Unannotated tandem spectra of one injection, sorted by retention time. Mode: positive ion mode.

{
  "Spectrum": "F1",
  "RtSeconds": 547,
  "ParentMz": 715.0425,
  "peak_list": [[157.123,112],[215.160,91],[635.491,91],[637.972,118],[640.444,381],[640.946,444],[641.449,91],[641.958,107],[648.929,88],[657.907,93],[675.907,74],[706.015,67],[711.908,99],[711.997,114],[712.417,91],[712.503,152],[713.000,124],[715.039,1000]]
}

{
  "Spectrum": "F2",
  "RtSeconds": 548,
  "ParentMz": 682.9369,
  "peak_list": [[257.037,78],[289.247,78],[301.099,86],[626.976,129],[640.442,1000],[640.945,776],[641.444,337],[641.951,197],[642.445,89],[648.444,151],[649.929,119],[656.945,81],[657.419,121],[658.427,100],[658.924,100],[679.628,81],[680.495,162],[682.933,919]]
}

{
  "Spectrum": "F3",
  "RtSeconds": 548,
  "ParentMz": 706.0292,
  "peak_list": [[115.109,93],[157.123,164],[215.166,167],[290.722,193],[297.247,108],[299.734,108],[317.160,97],[319.750,100],[357.773,97],[386.791,100],[390.283,97],[585.390,115],[640.445,1000],[640.944,583],[641.441,141],[689.426,97],[702.990,119],[706.022,349]]
}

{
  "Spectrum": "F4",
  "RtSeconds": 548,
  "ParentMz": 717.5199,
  "peak_list": [[115.076,60],[157.121,158],[158.126,71],[173.152,50],[215.162,114],[635.492,83],[637.967,150],[638.462,116],[640.443,560],[640.946,329],[641.446,174],[706.028,100],[706.514,108],[707.025,58],[714.537,844],[715.035,886],[715.540,422],[717.516,1000]]
}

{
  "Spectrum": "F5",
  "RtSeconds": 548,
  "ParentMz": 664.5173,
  "peak_list": [[115.112,114],[173.150,164],[174.161,53],[231.194,85],[233.168,87],[269.719,49],[626.972,65],[627.476,158],[627.980,66],[629.455,66],[640.439,60],[656.000,135],[656.493,155],[658.788,61],[661.483,114],[662.159,65],[662.996,60],[664.509,1000]]
}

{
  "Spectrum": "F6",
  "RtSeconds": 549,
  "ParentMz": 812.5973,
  "peak_list": [[115.109,91],[173.152,260],[284.261,67],[327.763,70],[357.284,67],[501.886,75],[636.498,70],[639.437,78],[640.445,488],[640.942,378],[641.453,239],[652.476,78],[809.614,539],[810.117,1000],[810.402,78],[810.624,354],[810.908,94],[812.595,247]]
}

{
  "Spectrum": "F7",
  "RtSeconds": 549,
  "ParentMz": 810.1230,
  "peak_list": [[101.097,111],[115.112,125],[117.091,190],[151.114,92],[173.152,305],[174.163,118],[203.170,98],[233.176,170],[349.256,98],[639.943,92],[640.443,689],[640.945,577],[641.444,335],[641.951,98],[725.430,128],[776.463,121],[794.202,102],[810.114,1000]]
}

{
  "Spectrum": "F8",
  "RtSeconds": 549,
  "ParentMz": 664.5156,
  "peak_list": [[115.111,45],[117.090,36],[173.152,55],[231.195,33],[269.716,15],[270.219,15],[298.739,23],[299.238,21],[327.760,30],[626.973,15],[629.448,14],[655.996,53],[656.496,67],[657.000,37],[658.473,16],[659.484,17],[662.168,17],[664.510,1000]]
}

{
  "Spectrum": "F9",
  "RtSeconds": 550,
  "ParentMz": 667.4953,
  "peak_list": [[115.111,78],[117.089,80],[173.153,210],[231.192,86],[233.175,59],[269.716,48],[298.735,44],[640.443,90],[640.946,72],[655.996,186],[656.497,151],[657.000,49],[657.498,55],[658.471,50],[664.510,1000],[665.013,883],[665.515,638],[667.489,882]]
}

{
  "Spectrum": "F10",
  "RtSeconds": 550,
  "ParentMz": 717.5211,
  "peak_list": [[99.080,59],[115.074,72],[117.092,65],[157.121,231],[215.162,185],[233.174,66],[290.726,56],[429.284,58],[638.471,67],[640.444,452],[640.938,237],[641.450,169],[641.944,65],[707.028,52],[714.535,1000],[715.035,942],[715.536,417],[717.514,840]]
}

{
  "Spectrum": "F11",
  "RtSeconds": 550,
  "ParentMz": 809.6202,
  "peak_list": [[115.111,99],[117.091,113],[173.154,241],[175.133,47],[231.192,188],[233.171,79],[273.201,65],[291.214,79],[371.244,52],[429.280,79],[640.443,435],[640.945,215],[641.448,127],[641.943,77],[648.428,65],[725.430,101],[725.926,89],[809.616,1000]]
}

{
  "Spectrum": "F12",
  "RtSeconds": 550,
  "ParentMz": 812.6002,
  "peak_list": [[115.111,60],[117.091,97],[173.152,196],[175.131,51],[231.196,77],[233.175,99],[291.216,52],[640.447,183],[640.948,118],[641.445,63],[660.729,45],[801.595,67],[809.137,48],[809.616,1000],[810.026,44],[810.116,885],[810.620,546],[812.592,651]]
}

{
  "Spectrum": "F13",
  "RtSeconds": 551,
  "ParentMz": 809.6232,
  "peak_list": [[115.072,31],[115.110,133],[117.089,152],[173.153,133],[174.156,45],[231.194,59],[233.177,51],[349.254,30],[371.249,31],[639.940,31],[640.442,124],[640.948,76],[641.453,37],[801.594,30],[805.578,39],[807.075,43],[807.904,36],[809.613,1000]]
}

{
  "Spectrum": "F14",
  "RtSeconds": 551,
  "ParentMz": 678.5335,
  "peak_list": [[115.109,49],[117.091,85],[173.155,47],[175.132,46],[231.195,59],[640.443,149],[640.947,104],[641.446,131],[658.418,52],[670.011,112],[671.034,43],[674.976,173],[675.474,231],[675.828,49],[675.979,109],[676.476,45],[676.971,93],[678.525,1000]]
}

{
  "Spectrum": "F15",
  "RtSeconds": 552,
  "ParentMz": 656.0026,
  "peak_list": [[115.111,222],[117.090,165],[173.153,505],[175.131,96],[231.195,266],[233.174,166],[241.200,68],[269.718,187],[270.220,91],[289.235,93],[291.216,78],[298.739,221],[299.240,105],[327.761,148],[356.781,81],[652.482,114],[652.983,74],[655.998,1000]]
}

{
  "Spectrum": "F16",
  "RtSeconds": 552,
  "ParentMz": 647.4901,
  "peak_list": [[115.075,109],[115.111,449],[117.089,436],[159.135,113],[173.153,928],[174.156,164],[175.132,311],[231.194,416],[233.173,301],[289.237,163],[291.216,262],[349.257,279],[407.298,113],[523.379,98],[637.434,142],[640.991,174],[641.994,156],[645.952,1000]]
}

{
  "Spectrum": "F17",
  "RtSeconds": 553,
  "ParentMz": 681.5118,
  "peak_list": [[115.111,37],[117.091,34],[173.153,54],[175.131,24],[670.008,22],[670.509,31],[677.453,32],[677.950,67],[678.451,53],[678.526,1000],[678.957,30],[679.028,762],[679.462,29],[679.529,407],[681.506,317]]
}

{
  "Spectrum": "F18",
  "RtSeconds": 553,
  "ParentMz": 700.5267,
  "peak_list": [[115.111,93],[117.088,182],[131.067,108],[173.150,426],[231.200,127],[640.437,99],[656.011,93],[669.466,806],[669.966,830],[670.468,445],[670.979,176],[692.005,102],[695.140,93],[696.485,117],[698.449,173],[698.501,145],[698.944,222],[700.522,1000]]
}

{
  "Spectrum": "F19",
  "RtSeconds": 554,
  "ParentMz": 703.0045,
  "peak_list": [[173.154,139],[298.737,80],[427.308,86],[655.996,115],[656.497,86],[669.465,1000],[669.967,772],[670.470,515],[670.966,204],[677.465,121],[683.950,161],[692.501,80],[692.991,83],[698.957,113],[699.937,164],[700.522,480],[701.022,402],[702.999,386]]
}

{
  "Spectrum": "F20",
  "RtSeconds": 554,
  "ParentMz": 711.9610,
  "peak_list": [[227.199,139],[228.202,59],[591.355,48],[640.431,54],[640.942,77],[669.466,1000],[669.968,600],[670.468,291],[670.967,63],[671.963,55],[686.420,59],[687.420,97],[702.967,52],[708.555,48],[709.527,145],[709.615,49],[710.028,228],[711.954,456]]
}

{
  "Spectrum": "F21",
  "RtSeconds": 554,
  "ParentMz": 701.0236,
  "peak_list": [[115.111,70],[117.090,79],[173.150,79],[232.203,70],[309.278,81],[656.495,70],[669.466,996],[669.967,1000],[670.466,497],[670.970,57],[691.996,63],[692.509,59],[698.447,202],[698.492,61],[698.942,63],[699.444,87],[699.517,85],[701.023,353]]
}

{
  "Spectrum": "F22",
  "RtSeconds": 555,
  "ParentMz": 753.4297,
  "peak_list": [[227.198,23],[520.336,23],[602.143,23],[640.438,26],[645.335,23],[668.581,23],[669.466,1000],[669.873,40],[669.967,875],[670.064,24],[670.125,27],[670.468,319],[670.969,153],[671.463,35],[677.952,32],[705.949,25],[711.953,28],[750.975,24]]
}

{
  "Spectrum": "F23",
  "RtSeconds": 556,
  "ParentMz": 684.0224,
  "peak_list": [[173.151,48],[640.963,27],[655.998,48],[656.499,65],[658.479,48],[658.966,38],[680.028,83],[680.528,84],[681.004,985],[681.506,1000],[682.008,429],[682.509,182],[684.013,41]]
}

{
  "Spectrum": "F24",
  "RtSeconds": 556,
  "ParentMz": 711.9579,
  "peak_list": [[193.013,56],[207.099,65],[655.988,74],[669.468,1000],[669.968,583],[670.469,178],[670.969,101],[671.489,65],[677.446,62],[680.477,56],[685.939,64],[686.432,92],[686.948,104],[687.453,49],[709.003,47],[709.525,67],[710.026,50],[711.954,571]]
}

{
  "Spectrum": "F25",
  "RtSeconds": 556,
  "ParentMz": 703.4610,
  "peak_list": [[203.096,52],[313.664,54],[499.262,50],[656.001,86],[669.465,1000],[669.536,48],[669.964,794],[670.469,322],[670.968,226],[683.954,156],[684.453,50],[685.457,64],[699.438,74],[699.955,94],[700.525,132],[701.024,92],[701.526,136],[703.455,136]]
}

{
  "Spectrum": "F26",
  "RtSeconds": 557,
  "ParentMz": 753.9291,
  "peak_list": [[129.088,29],[161.116,30],[184.883,27],[195.093,32],[365.269,31],[394.793,29],[595.657,30],[669.363,37],[669.465,1000],[669.967,661],[670.469,469],[670.658,30],[670.969,83],[671.460,65],[671.970,29],[675.481,30],[677.498,52],[677.953,37]]
}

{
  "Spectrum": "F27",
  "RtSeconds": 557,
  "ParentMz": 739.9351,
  "peak_list": [[203.164,64],[233.171,81],[234.934,55],[666.985,76],[667.485,95],[669.464,1000],[669.966,654],[670.471,341],[670.973,172],[671.473,95],[671.515,57],[698.972,60],[701.947,67],[703.437,64],[735.959,67],[736.526,91],[738.021,69],[739.929,227]]
}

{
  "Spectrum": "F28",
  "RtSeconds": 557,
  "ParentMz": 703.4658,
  "peak_list": [[173.152,118],[191.071,63],[457.951,59],[669.463,1000],[669.966,702],[670.465,328],[670.959,140],[671.465,161],[677.473,80],[683.948,144],[684.954,70],[685.452,85],[699.943,97],[700.448,80],[700.525,148],[701.009,82],[701.515,78],[703.462,190]]
}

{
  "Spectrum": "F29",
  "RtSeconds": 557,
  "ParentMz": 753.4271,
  "peak_list": [[115.077,26],[291.235,29],[339.173,28],[339.239,26],[667.975,29],[668.974,40],[669.255,35],[669.467,1000],[669.965,694],[670.466,227],[670.970,100],[671.474,27],[699.503,31],[711.955,28],[712.452,44],[750.920,44],[751.420,37],[751.552,35]]
}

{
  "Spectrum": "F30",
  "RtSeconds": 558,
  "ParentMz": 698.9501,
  "peak_list": [[173.151,133],[202.100,94],[231.122,94],[231.194,98],[233.171,98],[260.141,94],[270.209,98],[290.167,94],[456.981,94],[653.431,106],[655.999,106],[656.495,141],[658.474,161],[669.464,1000],[669.965,569],[670.473,581],[670.963,157],[672.442,125]]
}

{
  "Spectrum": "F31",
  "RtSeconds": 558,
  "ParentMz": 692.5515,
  "peak_list": [[173.150,365],[232.205,210],[270.222,168],[327.768,162],[413.788,150],[655.997,1000],[656.498,832],[657.509,239],[658.469,353],[658.974,192],[688.988,329],[689.176,162],[689.491,659],[689.936,156],[689.999,401],[690.488,293],[690.732,258],[691.021,299]]
}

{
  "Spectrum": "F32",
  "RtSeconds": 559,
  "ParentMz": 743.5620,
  "peak_list": [[157.122,289],[664.516,185],[665.019,170],[666.991,185],[667.487,98],[669.463,738],[669.964,711],[670.463,622],[670.982,89],[677.447,161],[687.429,119],[698.440,89],[705.940,113],[739.925,131],[740.942,89],[741.018,188],[741.428,119],[743.557,1000]]
}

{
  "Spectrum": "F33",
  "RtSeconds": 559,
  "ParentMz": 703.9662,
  "peak_list": [[173.153,71],[184.067,61],[356.195,61],[444.336,63],[487.791,61],[659.466,69],[669.463,844],[669.966,1000],[670.118,69],[670.467,427],[670.890,66],[670.970,161],[671.463,116],[683.958,251],[684.455,95],[684.954,185],[697.106,66],[699.917,71]]
}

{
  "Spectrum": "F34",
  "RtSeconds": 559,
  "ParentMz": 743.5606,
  "peak_list": [[157.119,168],[664.499,331],[665.013,97],[665.511,173],[666.988,176],[667.497,178],[669.460,821],[669.965,651],[670.466,270],[670.966,184],[735.549,147],[739.927,178],[740.512,123],[740.926,257],[741.024,189],[741.432,171],[741.517,228],[743.556,1000]]
}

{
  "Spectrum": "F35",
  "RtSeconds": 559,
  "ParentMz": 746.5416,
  "peak_list": [[115.109,84],[157.122,114],[664.516,172],[665.008,95],[665.524,82],[666.987,275],[667.489,127],[667.988,178],[669.464,1000],[669.964,839],[670.467,342],[670.972,125],[704.419,80],[735.042,82],[743.555,619],[744.058,449],[744.563,228],[746.533,495]]
}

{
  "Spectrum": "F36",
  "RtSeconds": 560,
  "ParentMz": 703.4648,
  "peak_list": [[115.109,67],[597.320,61],[655.992,67],[659.977,55],[668.231,55],[669.464,1000],[669.964,713],[670.470,554],[670.967,240],[683.954,67],[684.449,71],[684.949,73],[699.454,59],[699.957,67],[700.525,63],[701.019,159],[701.514,61],[703.456,301]]
}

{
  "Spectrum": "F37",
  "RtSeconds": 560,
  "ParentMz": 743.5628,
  "peak_list": [[157.122,68],[173.153,62],[664.509,103],[665.002,79],[666.985,161],[667.493,83],[669.465,371],[669.967,286],[670.469,250],[670.972,99],[677.946,64],[678.443,57],[740.420,65],[741.023,176],[741.435,77],[741.518,118],[741.932,68],[743.557,1000]]
}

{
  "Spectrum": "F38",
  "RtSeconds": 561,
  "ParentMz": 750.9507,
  "peak_list": [[666.984,134],[667.492,75],[667.994,74],[669.386,50],[669.464,1000],[669.968,750],[670.044,29],[670.469,343],[670.968,209],[671.462,38],[671.958,29],[677.960,41],[712.450,33],[747.534,60],[748.407,59],[748.512,111],[748.911,37],[749.009,105]]
}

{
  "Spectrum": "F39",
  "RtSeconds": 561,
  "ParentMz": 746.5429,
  "peak_list": [[157.120,136],[233.175,65],[429.281,49],[664.514,80],[665.009,61],[665.508,57],[666.985,216],[667.489,93],[667.994,76],[669.467,1000],[669.967,534],[670.468,162],[670.966,78],[677.958,46],[743.557,427],[744.059,398],[744.566,202],[746.535,303]]
}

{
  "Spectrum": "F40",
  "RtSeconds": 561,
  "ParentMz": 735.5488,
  "peak_list": [[157.120,108],[158.125,116],[233.174,94],[273.198,66],[292.301,66],[349.250,100],[386.784,69],[409.300,66],[668.756,72],[669.467,1000],[669.968,684],[670.472,208],[670.963,97],[732.013,130],[732.553,89],[733.019,169],[734.024,75],[735.546,80]]
}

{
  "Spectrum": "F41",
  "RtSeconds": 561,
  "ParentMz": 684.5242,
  "peak_list": [[117.091,28],[173.152,53],[231.196,39],[269.717,25],[655.996,71],[656.498,50],[658.476,29],[658.968,30],[659.485,23],[680.530,20],[681.004,781],[681.175,29],[681.507,1000],[682.008,384],[682.505,176],[682.831,22],[683.010,31],[684.522,21]]
}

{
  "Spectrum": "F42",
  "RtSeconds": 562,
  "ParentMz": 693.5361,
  "peak_list": [[115.110,46],[116.114,27],[117.091,49],[173.153,147],[175.133,33],[233.176,34],[269.718,22],[357.277,22],[621.414,22],[655.997,45],[656.496,48],[669.461,39],[669.970,23],[685.013,112],[685.519,114],[687.028,35],[687.507,23],[693.532,1000]]
}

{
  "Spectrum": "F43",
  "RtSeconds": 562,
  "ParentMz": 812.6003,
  "peak_list": [[115.110,167],[117.090,51],[159.139,39],[173.151,209],[175.130,68],[176.138,38],[185.134,66],[231.195,60],[233.169,97],[669.464,138],[669.969,87],[670.473,65],[670.970,52],[804.094,39],[809.614,878],[810.115,1000],[810.621,642],[812.595,784]]
}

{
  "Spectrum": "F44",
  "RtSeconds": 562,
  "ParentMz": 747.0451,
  "peak_list": [[157.121,240],[158.124,90],[215.163,90],[307.266,117],[664.509,140],[665.017,185],[666.984,285],[667.486,261],[667.997,212],[669.466,1000],[669.966,992],[670.470,279],[670.964,129],[743.557,788],[744.055,941],[744.560,635],[745.065,218],[747.041,509]]
}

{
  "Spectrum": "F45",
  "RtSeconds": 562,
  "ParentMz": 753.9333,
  "peak_list": [[117.088,33],[587.466,28],[589.464,32],[669.466,1000],[669.640,31],[669.968,825],[670.179,27],[670.470,342],[670.969,233],[671.468,69],[678.955,35],[698.972,36],[711.959,52],[749.530,52],[751.578,27],[752.000,31],[752.053,28],[752.091,32]]
}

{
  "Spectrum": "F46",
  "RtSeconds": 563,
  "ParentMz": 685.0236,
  "peak_list": [[115.110,102],[117.089,138],[173.153,279],[231.195,173],[233.171,105],[269.718,133],[289.236,88],[298.738,135],[656.002,112],[681.005,251],[681.505,1000],[682.008,714],[682.506,193],[682.835,125],[683.019,171],[683.173,139],[683.503,122],[685.017,382]]
}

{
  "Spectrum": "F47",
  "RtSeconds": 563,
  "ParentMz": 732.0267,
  "peak_list": [[97.066,80],[115.110,116],[173.152,80],[174.155,82],[669.462,134],[669.968,134],[670.467,85],[698.482,170],[698.986,95],[699.494,85],[713.486,93],[721.540,85],[724.005,80],[729.381,85],[729.537,622],[730.041,707],[730.380,72],[732.021,1000]]
}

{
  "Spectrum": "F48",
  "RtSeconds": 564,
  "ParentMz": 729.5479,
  "peak_list": [[115.112,84],[116.116,126],[117.089,114],[173.153,143],[231.196,120],[291.216,59],[429.278,67],[590.496,59],[669.468,63],[669.963,86],[698.486,292],[698.986,220],[721.028,110],[722.044,71],[726.002,129],[726.530,53],[727.464,104],[729.543,1000]]
}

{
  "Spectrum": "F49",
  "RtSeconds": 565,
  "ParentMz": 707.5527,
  "peak_list": [[115.110,60],[117.089,36],[173.152,67],[175.133,30],[231.196,24],[233.175,28],[283.262,19],[307.260,31],[669.968,19],[699.027,20],[699.536,26],[700.036,15],[703.993,124],[704.498,164],[704.995,140],[705.492,53],[705.996,17],[707.546,1000]]
}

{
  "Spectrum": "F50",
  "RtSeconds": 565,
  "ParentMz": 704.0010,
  "peak_list": [[115.112,76],[117.090,62],[173.154,93],[174.152,38],[231.196,40],[233.172,43],[307.265,63],[308.262,44],[365.137,47],[637.398,35],[669.465,81],[669.965,62],[695.984,48],[699.988,272],[700.498,214],[700.993,115],[701.029,77],[703.996,1000]]
}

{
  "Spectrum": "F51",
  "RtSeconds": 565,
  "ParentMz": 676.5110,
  "peak_list": [[115.112,411],[117.090,281],[173.152,1000],[174.155,96],[175.133,284],[231.193,533],[232.198,88],[233.174,300],[289.237,212],[291.215,277],[349.258,284],[407.300,122],[465.343,235],[666.455,109],[670.010,142],[670.514,122],[674.483,155],[674.974,752]]
}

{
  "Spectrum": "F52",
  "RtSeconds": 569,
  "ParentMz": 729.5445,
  "peak_list": [[310.314,43],[313.196,39],[339.213,58],[554.428,41],[685.018,68],[695.451,47],[698.486,1000],[698.985,861],[699.229,43],[699.488,251],[699.992,113],[700.734,49],[703.215,41],[727.081,45],[727.465,199],[727.544,113],[727.965,174],[729.542,71]]
}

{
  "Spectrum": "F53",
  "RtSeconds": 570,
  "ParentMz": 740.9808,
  "peak_list": [[173.155,56],[570.839,44],[685.026,45],[698.173,52],[698.487,1000],[698.988,550],[699.490,290],[699.992,77],[700.490,57],[706.473,64],[706.971,72],[715.464,151],[715.841,44],[716.462,76],[716.979,44],[738.451,74],[738.542,61],[740.976,501]]
}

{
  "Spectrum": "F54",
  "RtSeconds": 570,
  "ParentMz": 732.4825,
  "peak_list": [[117.091,55],[685.030,49],[685.517,49],[698.485,1000],[698.857,62],[698.986,555],[699.487,383],[699.994,142],[700.488,62],[712.974,39],[713.475,55],[728.586,46],[728.964,43],[729.548,83],[730.072,45],[730.434,51],[730.537,62],[732.479,225]]
}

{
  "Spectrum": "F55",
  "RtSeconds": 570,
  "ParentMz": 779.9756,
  "peak_list": [[696.008,147],[696.512,152],[697.008,76],[697.522,34],[698.011,24],[698.486,1000],[698.904,26],[698.988,793],[699.488,268],[699.990,99],[700.495,34],[706.469,37],[706.982,48],[777.060,24],[777.434,26],[777.930,35],[778.035,24],[778.431,28]]
}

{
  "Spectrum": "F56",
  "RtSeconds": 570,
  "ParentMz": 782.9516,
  "peak_list": [[698.485,1000],[698.738,29],[698.988,779],[699.489,298],[699.991,204],[700.489,62],[705.008,31],[706.470,51],[706.967,41],[732.486,31],[741.480,24],[762.927,21],[780.433,24],[782.944,33]]
}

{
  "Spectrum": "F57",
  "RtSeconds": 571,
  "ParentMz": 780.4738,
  "peak_list": [[173.152,33],[696.012,134],[696.511,142],[697.010,75],[697.516,66],[698.013,41],[698.486,1000],[698.988,849],[699.488,505],[699.995,106],[700.485,77],[706.972,31],[709.476,38],[759.439,27],[777.439,25],[777.529,26],[778.036,39],[778.555,50]]
}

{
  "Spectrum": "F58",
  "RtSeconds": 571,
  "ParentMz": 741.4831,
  "peak_list": [[680.959,66],[685.016,78],[685.503,72],[698.488,1000],[698.987,850],[699.069,91],[699.491,442],[699.990,167],[700.473,117],[701.008,62],[706.474,105],[706.976,64],[707.487,64],[707.970,93],[715.454,99],[715.957,99],[738.178,66],[741.480,677]]
}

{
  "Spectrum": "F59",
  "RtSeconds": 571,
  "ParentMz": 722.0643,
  "peak_list": [[115.112,216],[173.151,223],[241.204,180],[365.802,187],[685.017,389],[685.512,173],[687.992,223],[699.051,230],[713.561,194],[714.464,165],[714.531,410],[718.014,187],[718.515,223],[719.030,489],[719.479,165],[719.529,381],[720.059,518],[722.062,1000]]
}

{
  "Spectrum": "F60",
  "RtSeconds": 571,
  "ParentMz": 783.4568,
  "peak_list": [[117.088,23],[189.127,22],[694.037,25],[698.487,1000],[698.990,867],[699.489,508],[699.672,34],[699.994,163],[700.495,48],[700.996,25],[703.995,23],[706.475,102],[706.970,44],[716.490,30],[732.472,32],[732.956,23],[779.025,27],[783.467,64]]
}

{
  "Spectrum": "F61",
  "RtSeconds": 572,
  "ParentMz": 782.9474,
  "peak_list": [[698.485,886],[698.823,27],[698.988,1000],[699.093,32],[699.487,439],[699.990,129],[700.488,47],[700.989,22],[706.478,49]]
}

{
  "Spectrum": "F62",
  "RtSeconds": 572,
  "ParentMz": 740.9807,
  "peak_list": [[241.043,88],[477.666,58],[692.506,77],[698.486,1000],[698.985,910],[699.486,306],[699.990,135],[700.474,64],[706.480,88],[706.966,69],[707.465,58],[713.962,62],[715.454,101],[715.957,75],[716.447,77],[717.447,69],[737.498,73],[740.971,857]]
}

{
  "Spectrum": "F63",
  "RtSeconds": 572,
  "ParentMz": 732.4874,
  "peak_list": [[201.191,45],[365.139,45],[378.411,53],[499.772,47],[698.483,1000],[698.988,818],[699.486,375],[699.713,73],[699.987,140],[700.495,49],[711.491,44],[713.482,73],[713.984,149],[728.207,47],[728.459,80],[728.970,53],[729.470,65],[729.543,58]]
}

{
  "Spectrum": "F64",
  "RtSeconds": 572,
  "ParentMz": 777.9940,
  "peak_list": [[157.119,39],[173.153,34],[269.721,32],[693.534,52],[694.028,131],[694.530,45],[696.006,295],[696.510,119],[697.009,122],[697.523,39],[698.485,1000],[698.987,788],[699.491,303],[699.994,134],[700.490,62],[775.056,90],[775.556,139],[776.052,62]]
}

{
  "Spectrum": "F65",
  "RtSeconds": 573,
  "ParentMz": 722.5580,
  "peak_list": [[115.111,77],[117.089,77],[173.150,156],[233.171,103],[269.717,162],[685.024,297],[685.430,80],[685.517,85],[686.018,149],[687.508,80],[687.996,98],[688.488,90],[698.485,146],[719.034,141],[719.545,106],[720.035,114],[720.529,82],[722.553,1000]]
}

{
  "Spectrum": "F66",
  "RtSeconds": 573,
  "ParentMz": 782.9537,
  "peak_list": [[698.361,26],[698.486,1000],[698.986,883],[699.220,26],[699.488,457],[699.989,128],[700.491,60],[706.470,33],[709.977,28],[741.986,21],[779.454,20],[782.953,56]]
}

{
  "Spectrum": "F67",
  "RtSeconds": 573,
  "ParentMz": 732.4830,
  "peak_list": [[337.097,38],[363.122,49],[474.352,47],[615.204,43],[685.042,44],[685.528,61],[698.194,38],[698.487,794],[698.987,1000],[699.487,384],[699.992,107],[700.494,50],[708.386,40],[712.979,52],[729.477,46],[729.540,119],[730.490,49],[732.479,320]]
}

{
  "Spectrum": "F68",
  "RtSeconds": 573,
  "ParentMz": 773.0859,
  "peak_list": [[117.090,120],[693.529,149],[694.029,317],[694.535,161],[696.008,446],[696.511,331],[698.484,1000],[698.987,717],[699.493,432],[699.986,194],[768.937,94],[769.448,110],[769.945,211],[770.047,194],[770.471,94],[770.538,137],[770.963,101],[773.082,566]]
}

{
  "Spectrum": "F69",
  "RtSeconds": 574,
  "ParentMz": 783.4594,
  "peak_list": [[173.156,22],[698.028,22],[698.487,966],[698.988,1000],[699.489,410],[699.990,133],[700.490,41],[705.493,21],[707.483,25],[758.946,20],[780.933,26],[783.458,54]]
}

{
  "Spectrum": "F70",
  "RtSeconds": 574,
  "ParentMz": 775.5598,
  "peak_list": [[157.120,119],[173.156,63],[233.169,72],[693.525,126],[694.029,72],[694.534,68],[696.008,356],[696.509,271],[697.011,193],[698.486,1000],[698.987,558],[699.486,220],[699.986,111],[764.567,55],[772.579,337],[773.080,413],[773.577,154],[775.561,263]]
}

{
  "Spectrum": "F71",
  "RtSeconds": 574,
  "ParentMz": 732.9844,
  "peak_list": [[157.097,52],[264.068,50],[269.248,54],[672.438,52],[682.840,50],[686.810,60],[698.487,1000],[698.988,857],[699.488,337],[699.987,115],[712.973,93],[713.482,73],[728.777,56],[729.507,81],[730.042,69],[730.574,60],[731.038,54],[732.987,278]]
}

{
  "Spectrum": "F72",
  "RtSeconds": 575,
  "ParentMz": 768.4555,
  "peak_list": [[115.074,81],[157.122,60],[240.174,67],[290.726,60],[693.530,58],[694.025,74],[698.486,918],[698.987,1000],[699.492,451],[699.992,233],[700.488,107],[749.941,65],[762.060,60],[765.054,60],[765.566,65],[766.469,84],[766.555,65],[768.450,246]]
}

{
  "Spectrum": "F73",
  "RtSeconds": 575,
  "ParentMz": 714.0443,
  "peak_list": [[115.112,84],[117.090,60],[173.153,210],[175.133,77],[231.195,117],[233.172,91],[269.720,63],[289.229,43],[291.211,57],[327.758,82],[685.016,115],[685.524,103],[710.025,404],[710.526,689],[711.029,1000],[711.530,283],[712.036,115],[714.037,464]]
}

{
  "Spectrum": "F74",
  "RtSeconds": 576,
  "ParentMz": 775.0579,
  "peak_list": [[117.092,149],[157.121,196],[173.153,182],[693.528,189],[694.033,193],[694.538,193],[696.008,858],[696.514,513],[697.011,343],[698.485,1000],[698.989,897],[699.487,268],[699.983,128],[772.054,124],[772.579,923],[773.011,142],[773.083,781],[775.056,739]]
}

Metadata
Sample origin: Homo sapiens
Acquired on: maXis
Material: skin swab
Project: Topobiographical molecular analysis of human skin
